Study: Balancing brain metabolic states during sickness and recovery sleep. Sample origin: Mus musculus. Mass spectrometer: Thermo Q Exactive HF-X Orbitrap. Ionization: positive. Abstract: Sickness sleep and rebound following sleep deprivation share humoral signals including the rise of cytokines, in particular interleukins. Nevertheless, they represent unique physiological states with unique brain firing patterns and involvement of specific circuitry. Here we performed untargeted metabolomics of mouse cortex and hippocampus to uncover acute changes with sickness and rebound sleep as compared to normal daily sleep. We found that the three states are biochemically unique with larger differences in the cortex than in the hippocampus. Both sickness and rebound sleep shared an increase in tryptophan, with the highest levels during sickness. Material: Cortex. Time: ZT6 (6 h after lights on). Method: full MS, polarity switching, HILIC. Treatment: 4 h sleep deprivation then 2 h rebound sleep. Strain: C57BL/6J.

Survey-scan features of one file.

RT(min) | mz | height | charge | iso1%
1.37 | 79.607 | 1.7e6 | - | -
1.37 | 728.448 | 1.2e6 | - | -
1.37 | 219.174 | 1.2e6 | - | -
1.37 | 79.607 | 1.1e6 | - | -
1.37 | 638.335 | 1.0e6 | - | -
1.37 | 680.480 | 8.5e5 | - | -
1.37 | 703.546 | 4.7e5 | - | -
1.39 | 363.191 | 6.2e6 | 1 | 20
1.39 | 178.615 | 5.8e6 | - | -
1.39 | 637.305 | 5.7e6 | 1 | 41
1.39 | 259.169 | 4.9e6 | 1 | 20
1.39 | 79.496 | 4.9e6 | - | -
1.39 | 178.617 | 4.6e6 | - | -
1.39 | 654.331 | 4.5e6 | 1 | 45
1.39 | 119.085 | 4.2e6 | - | -
1.39 | 663.453 | 3.4e6 | 1 | 59
1.39 | 178.866 | 2.6e6 | - | -
1.39 | 141.066 | 2.6e6 | - | -
1.39 | 455.180 | 2.4e6 | 1 | 27
1.39 | 621.310 | 2.1e6 | 1 | 35
1.39 | 531.274 | 2.0e6 | 1 | 35
1.39 | 178.868 | 2.0e6 | - | -
1.39 | 746.457 | 1.6e6 | - | -
1.39 | 205.122 | 1.6e6 | - | -
1.39 | 371.101 | 1.6e6 | - | -
1.39 | 548.301 | 1.2e6 | - | -
1.39 | 641.378 | 1.2e6 | - | -
1.39 | 601.312 | 1.1e6 | - | -
1.39 | 219.170 | 1.1e6 | - | -
1.39 | 163.112 | 1.0e6 | - | -
1.39 | 118.296 | 8.0e5 | - | -
1.39 | 118.297 | 7.1e5 | - | -
1.41 | 490.401 | 5.4e6 | 1 | 28
1.41 | 420.253 | 2.0e6 | - | -
1.41 | 657.374 | 1.9e6 | - | -
1.41 | 536.165 | 1.6e6 | - | -
1.41 | 444.440 | 1.4e6 | - | -
1.41 | 391.284 | 1.1e6 | - | -
1.41 | 590.426 | 1.1e6 | - | -
1.41 | 549.303 | 7.2e5 | - | -
